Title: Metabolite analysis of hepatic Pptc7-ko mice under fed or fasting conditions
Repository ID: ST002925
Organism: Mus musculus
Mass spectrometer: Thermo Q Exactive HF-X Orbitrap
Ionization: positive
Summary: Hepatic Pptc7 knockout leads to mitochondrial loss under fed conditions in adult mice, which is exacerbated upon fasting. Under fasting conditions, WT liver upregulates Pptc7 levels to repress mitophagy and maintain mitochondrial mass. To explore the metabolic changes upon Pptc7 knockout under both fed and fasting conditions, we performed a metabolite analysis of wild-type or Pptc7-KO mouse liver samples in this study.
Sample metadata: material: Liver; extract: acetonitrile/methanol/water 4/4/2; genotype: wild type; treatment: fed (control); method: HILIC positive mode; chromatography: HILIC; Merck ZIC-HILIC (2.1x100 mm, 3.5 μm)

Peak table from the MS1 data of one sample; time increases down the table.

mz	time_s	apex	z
122.7218	53	1.5e6	-
119.0606	53	1.5e6	-
79.0419	53	9.1e5	-
369.1517	53	4.0e5	-
122.3623	53	3.9e5	-
122.0475	53	2.6e5	-
165.0634	54	2.0e6	1
114.0665	54	2.0e6	-
263.1210	54	1.8e6	1
265.1293	54	6.2e5	-
477.1442	54	5.7e5	-
285.2173	54	4.1e5	-
912.5397	54	4.0e5	1
156.0402	54	3.5e5	-
865.5344	54	3.3e5	-
439.1705	54	3.3e5	-
270.1910	54	3.1e5	-
470.3505	54	2.7e5	-
231.0723	54	1.9e6	-
188.0665	54	9.3e5	-
475.1471	54	7.7e5	-
243.1202	54	5.1e5	-
409.1829	54	4.5e5	-
311.1575	54	4.2e5	-
172.1331	54	3.9e5	-
499.1918	54	3.3e5	-
489.3181	54	3.0e5	-
340.2016	55	1.6e6	-
97.0401	55	1.3e6	-
89.0714	55	3.5e5	-
784.4853	55	3.1e5	-
81.0176	55	2.6e5	-
114.0664	55	2.0e6	-
381.1307	55	7.4e5	-
343.1749	55	7.0e5	-
209.1018	55	7.0e5	-
209.1258	55	5.9e5	-
360.2014	55	4.7e5	-
170.1175	55	3.0e5	-
192.9443	55	2.6e5	-
84.0449	55	2.5e5	-
104.9927	56	3.2e6	-
187.1440	56	6.9e5	-
182.1104	56	3.0e5	-
223.0897	57	2.2e6	1
812.5465	57	4.1e5	-
120.0481	57	2.7e5	-
344.2276	57	3.1e6	1
116.0709	57	2.0e6	-
79.9903	57	1.3e6	-
349.1830	57	1.1e6	-
121.0319	57	1.0e6	-
327.2011	57	9.9e5	-
329.2796	57	9.8e5	-
548.2355	57	4.0e5	-
641.1877	57	3.9e5	-
643.1852	57	3.8e5	-
592.2843	57	3.4e5	-
196.7129	57	3.0e5	-
381.1523	57	2.7e5	-
199.5578	57	2.4e5	-
803.4809	57	2.4e5	-
135.0805	58	3.4e6	1
299.1487	58	3.2e6	1
337.1045	58	3.2e6	1
165.0756	58	1.5e6	1
627.2584	58	1.4e6	1
222.1277	58	1.1e6	1
107.0859	58	5.8e5	-
316.1755	58	5.1e5	-
626.2620	58	4.6e5	-
129.0547	58	4.3e5	-
197.1196	58	4.0e5	-
406.1084	58	3.8e5	-
369.3477	58	3.4e5	-
643.2334	58	3.3e5	-
477.2311	58	3.0e5	-
838.5517	58	2.7e5	-
118.0653	58	2.7e5	-
735.3356	58	2.6e5	-
197.4468	58	9.4e5	-
983.5767	58	3.4e5	-
728.3942	59	1.8e6	1
310.2044	59	1.1e6	-
863.5845	59	7.5e5	-
790.4514	59	6.6e5	1
98.0717	59	3.4e5	-
834.5261	59	2.8e5	-
222.0549	59	2.5e5	-
261.1994	59	1.2e6	-
102.0554	59	1.2e6	-
200.1284	59	4.1e5	-
514.3761	59	3.8e5	-
332.1863	59	3.7e5	-
355.3318	59	3.7e5	-
201.1378	59	3.4e5	-
371.2273	60	2.7e5	-
205.9438	60	2.6e5	-
197.9506	61	8.5e5	-
393.2091	61	4.0e5	-
389.2573	61	3.5e5	-
331.2047	61	2.5e5	-
108.0560	62	1.3e6	-
130.0863	62	1.2e6	-
354.2304	62	2.7e5	-
388.2537	62	1.9e6	-
238.1471	62	1.2e6	-
244.1907	62	1.1e6	-
301.2304	62	7.0e5	1
260.1290	62	5.8e5	-
266.1724	62	3.8e5	-
212.1644	62	3.4e5	-
195.1106	62	3.3e5	-
253.1521	62	3.1e5	-
217.1548	62	3.0e5	-
808.4809	62	2.5e5	-
200.0891	63	1.2e6	-
226.1799	63	1.1e6	1
203.1387	63	6.4e5	-
383.1441	63	6.3e5	-
139.0502	63	3.1e5	-
173.1286	63	2.7e5	-
961.5456	64	2.8e5	-
335.0217	64	2.5e5	-
134.0812	64	1.9e6	-
178.1072	64	8.3e5	-
289.2484	65	1.0e6	1
154.0498	65	7.5e5	-
113.0712	65	7.2e5	-
136.0393	65	4.9e5	-
391.1869	65	2.5e5	-
432.2801	65	1.5e6	1
177.0658	65	1.5e6	1
960.5425	65	7.5e5	-
712.3008	65	5.9e5	-
337.1254	65	4.7e5	-
515.3151	65	2.7e5	-
127.0867	66	3.2e5	-
150.0550	67	9.3e5	-
298.1682	67	2.0e6	1
577.5191	67	1.3e6	1
225.1332	67	9.6e5	-
320.1500	67	7.2e5	-
218.2114	67	6.7e5	-
575.5035	67	5.7e5	1
771.5139	67	4.3e5	1
100.0761	67	4.0e5	-
560.3279	67	3.9e5	-
603.5346	67	3.2e5	1
437.2356	67	3.1e5	-
168.0655	68	1.9e6	1
549.1841	68	7.8e5	1
317.2797	68	3.1e5	-
866.5384	68	3.0e5	-
277.1766	69	5.2e5	-
151.0478	69	4.9e5	-
101.0602	69	3.8e5	-
219.0629	70	1.8e6	-
146.0812	70	2.6e5	-
912.5397	71	1.6e6	-
476.3065	71	1.1e6	1
664.2978	71	9.0e5	1
129.0660	71	7.2e5	-
160.0968	71	3.4e5	-
167.0817	71	3.0e5	-
106.0866	72	4.4e5	-
277.1257	72	3.1e5	-
296.0989	72	1.7e6	1
163.0964	72	4.4e5	-
251.0903	72	3.8e5	-
865.5349	73	6.4e5	-
392.2119	73	5.8e5	1
395.1675	73	4.9e5	-
914.5457	73	3.2e5	-
317.2077	73	3.6e5	-
604.3540	74	5.1e5	1
189.1233	74	3.8e5	-
288.1494	75	5.5e5	-
242.1057	75	5.0e5	-
521.3361	75	2.5e5	-
252.1088	76	2.7e5	-
520.3328	77	1.0e6	-
913.5428	77	8.5e5	-
161.0920	77	5.0e5	-
152.9484	77	4.7e5	-
421.3171	77	4.7e5	1
446.2534	77	4.1e5	-
687.4422	77	3.2e5	-
166.0975	77	3.1e5	-
154.0862	80	2.1e6	1
686.4389	80	1.4e6	-
514.2834	80	6.6e5	-
384.7718	80	6.2e5	2
731.4911	80	5.3e5	1
648.3801	80	5.2e5	1
256.8502	80	4.2e5	-
130.1228	80	2.5e5	-
483.2489	80	2.5e5	-
69.0454	82	2.8e6	-
285.2172	82	5.3e5	-
